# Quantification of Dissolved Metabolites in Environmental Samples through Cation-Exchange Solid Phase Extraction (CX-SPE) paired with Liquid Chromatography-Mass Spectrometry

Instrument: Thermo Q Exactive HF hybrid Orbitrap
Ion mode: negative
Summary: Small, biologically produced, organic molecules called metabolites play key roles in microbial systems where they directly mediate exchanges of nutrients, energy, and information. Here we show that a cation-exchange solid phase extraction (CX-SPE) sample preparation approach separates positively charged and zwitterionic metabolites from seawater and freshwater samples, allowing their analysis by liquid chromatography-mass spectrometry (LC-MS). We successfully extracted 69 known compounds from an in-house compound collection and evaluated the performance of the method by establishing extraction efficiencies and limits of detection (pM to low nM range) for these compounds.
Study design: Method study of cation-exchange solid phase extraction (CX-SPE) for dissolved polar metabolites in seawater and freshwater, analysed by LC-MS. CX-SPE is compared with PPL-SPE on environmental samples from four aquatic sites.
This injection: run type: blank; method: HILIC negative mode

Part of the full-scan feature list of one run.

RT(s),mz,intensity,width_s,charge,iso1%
768,226.073,3.4e4,14,-,-
770,175.024,9.5e4,41,-,-
770,131.043,4.4e4,24,-,-
770,158.055,3.5e4,31,-,-
771,252.100,3.6e4,10,-,-
773,154.061,6.5e4,5,-,-
773,135.019,4.7e4,30,-,-
773,108.044,4.2e4,19,-,-
773,141.066,4.2e4,32,-,-
773,84.044,4.1e4,35,-,-
773,223.074,4.1e4,8,-,-
773,122.054,3.6e4,19,-,-
773,218.105,3.5e4,29,-,-
774,114.935,9.5e4,11,-,-
775,241.084,4.9e4,39,-,-
775,232.084,3.7e4,19,-,-
775,199.007,3.5e4,10,-,-
775,170.046,3.4e4,32,-,-
776,145.013,7.5e4,13,-,-
776,182.009,4.4e4,27,-,-
779,440.861,7.7e4,23,-,-
779,94.962,3.6e4,157,-,-
782,108.019,1.5e5,13,-,-
782,212.131,6.7e4,28,-,-
782,191.019,5.8e4,32,-,-
782,148.062,5.5e4,8,-,-
782,164.065,4.6e4,15,-,-
782,74.961,4.1e4,52,-,-
782,149.035,4.0e4,11,-,-
782,125.071,3.9e4,20,-,-
782,182.047,3.7e4,13,-,-
782,262.908,3.4e4,13,-,-
783,114.935,1.0e5,16,-,-
783,350.870,8.7e4,49,-,-
783,227.248,5.5e4,16,-,-
783,92.927,4.2e4,87,-,-
784,428.851,3.7e4,77,-,-
785,229.084,4.3e4,22,-,-
785,61.009,4.1e4,12,-,-
786,146.965,2.0e5,93,-,-
787,246.898,4.6e4,90,-,-
788,160.949,3.8e4,80,-,-
788,406.869,3.6e4,19,-,-
790,155.035,4.5e4,15,-,-
792,226.073,4.0e4,6,-,-
792,173.035,3.9e4,52,-,-
793,145.983,5.4e4,99,-,-
793,101.980,4.8e4,66,-,-
794,119.946,8.3e4,195,-,-
794,212.132,6.8e4,22,-,-
795,227.242,5.5e4,36,-,-
795,117.928,4.7e4,18,-,-
796,115.075,1.3e5,303,-,-
797,416.843,6.8e4,11,-,-
798,115.003,1.8e5,30,-,-
798,163.024,1.1e5,36,-,-
798,347.886,3.4e4,26,-,-
799,377.983,7.7e4,72,-,-
799,417.976,5.0e4,84,-,-
800,228.981,6.3e4,8,-,-
800,193.035,3.9e4,25,-,-
801,155.988,3.8e4,7,-,-
803,108.019,1.3e5,19,-,-
803,141.000,1.2e5,9,-,-
803,166.957,1.7e5,224,-,-
803,116.958,6.2e4,103,-,-
804,121.029,2.4e5,26,-,-
804,181.014,5.6e4,18,-,-
805,139.006,1.2e5,8,-,-
805,118.941,8.6e4,44,-,-
805,286.891,5.0e4,68,-,-
805,96.987,3.4e4,132,-,-
807,252.100,3.5e4,16,-,-
808,125.899,6.6e4,43,-,-
809,84.044,3.6e4,24,-,-
810,158.054,4.0e4,30,-,-
810,110.071,3.4e4,34,-,-
811,61.003,6.4e4,16,-,-
811,61.036,5.5e4,99,-,-
812,167.053,3.5e4,42,-,-
815,182.931,3.6e4,18,-,-
815,256.915,3.4e4,15,-,-
816,61.027,1.0e5,20,-,-
816,68.024,6.4e4,19,-,-
816,74.961,3.9e4,16,-,-
816,240.089,3.4e4,21,-,-
817,152.986,8.0e4,21,-,-
817,82.960,4.6e4,19,-,-
817,182.047,4.2e4,64,-,-
817,251.105,3.9e4,21,-,-
817,93.020,3.8e4,20,-,-
818,147.056,3.6e4,21,-,-
819,84.990,4.0e4,63,-,-
819,114.055,3.5e4,21,-,-
820,117.091,3.9e4,19,-,-
821,227.105,5.6e4,8,-,-
821,115.014,5.6e4,4,-,-
821,117.020,5.4e4,21,-,-
821,219.088,5.0e4,10,-,-
821,93.045,4.8e4,15,-,-
821,170.046,4.5e4,22,-,-
821,164.065,3.8e4,36,-,-
821,125.071,3.5e4,6,-,-
822,210.059,1.8e5,21,-,-
822,141.000,1.5e5,36,-,-
822,183.067,9.4e4,15,-,-
822,188.057,8.2e4,11,-,-
822,135.030,7.2e4,7,-,-
822,142.040,5.9e4,15,-,-
822,230.105,5.5e4,23,-,-
822,199.073,5.1e4,10,-,-
822,242.105,5.1e4,20,-,-
822,241.085,4.6e4,22,-,-
822,215.002,4.3e4,7,-,-
822,172.070,4.1e4,88,-,-
822,197.083,3.7e4,15,-,-
822,230.068,3.6e4,11,-,-
822,215.093,3.6e4,35,-,-
822,226.994,3.4e4,14,-,-
823,214.081,2.6e5,11,-,-
823,244.906,1.1e5,110,-,-
823,180.926,6.5e4,57,-,-
823,506.832,5.5e4,34,-,-
823,227.237,5.4e4,15,-,-
823,153.030,3.9e4,30,-,-
823,129.018,3.8e4,10,-,-
823,127.896,3.7e4,38,-,-
824,283.638,8.2e4,977,-,-
824,347.886,3.7e4,26,-,-
826,212.131,7.8e4,46,-,-
826,158.016,4.6e4,59,-,-
828,139.006,1.2e5,26,-,-
828,310.878,9.8e4,90,-,-
828,222.915,4.7e4,77,-,-
829,61.004,4.2e4,8,-,-
830,234.921,4.0e4,33,-,-
831,400.868,1.5e5,91,-,-
831,268.925,1.1e5,93,-,-
831,283.629,6.4e4,977,-,-
831,138.977,4.7e4,11,-,-
831,258.921,3.9e4,66,-,-
831,192.077,3.6e4,7,-,-
832,101.060,1.6e5,449,-,-
832,281.052,7.9e4,13,-,-
832,212.016,7.4e4,24,-,-
832,148.062,5.5e4,24,-,-
832,240.089,3.6e4,22,-,-
832,137.054,3.4e4,21,-,-
833,334.897,2.2e5,108,-,-
833,117.045,6.0e4,10,-,-
833,235.122,5.4e4,56,-,-
833,178.933,4.6e4,85,-,-
834,257.939,4.0e4,11,-,-
836,212.134,5.4e4,17,-,-
836,122.024,3.7e4,27,-,-
837,137.940,2.3e5,179,-,-
837,114.935,8.6e4,28,-,-
837,125.899,7.1e4,76,-,-
837,119.946,6.6e4,41,-,-
837,109.941,6.0e4,69,-,-
837,164.065,4.4e4,54,-,-
837,84.044,4.1e4,45,-,-
837,143.070,3.8e4,117,-,-
837,61.007,3.7e4,24,-,-
838,226.073,3.6e4,87,-,-
839,144.975,1.7e5,239,-,-
840,139.006,1.2e5,6,-,-
840,116.034,4.7e4,58,-,-
840,126.934,4.0e4,46,-,-
841,129.030,8.3e4,196,-,-
841,132.867,8.2e4,178,-,-
842,94.040,4.6e4,14,-,-
843,188.094,5.0e4,59,-,-
845,61.027,7.5e4,23,-,-
845,139.006,1.1e5,83,-,-
845,138.940,4.4e4,96,-,-
846,113.023,4.3e4,11,-,-
847,115.014,4.0e4,45,-,-
847,227.236,3.5e4,14,-,-
849,204.913,1.0e5,113,-,-
849,148.952,9.7e4,253,-,-
849,204.089,7.3e4,5,-,-
849,223.074,3.6e4,24,-,-
850,118.998,8.5e4,24,-,-
851,76.003,8.8e4,7,-,-
853,114.935,9.4e4,13,-,-
854,100.490,5.8e4,7,-,-
854,187.098,3.8e4,37,-,-
858,328.933,1.1e5,12,-,-
858,171.983,7.7e4,15,-,-
858,434.897,5.2e4,12,-,-
858,189.041,4.0e4,42,-,-
858,381.204,3.4e4,11,-,-
859,222.968,2.4e5,13,-,-
859,262.961,1.4e5,12,-,-
859,100.490,1.0e5,8,-,-
859,368.925,6.5e4,15,-,-
859,218.068,4.0e4,8,-,-
859,158.055,3.8e4,36,-,-
859,110.071,3.8e4,34,-,-
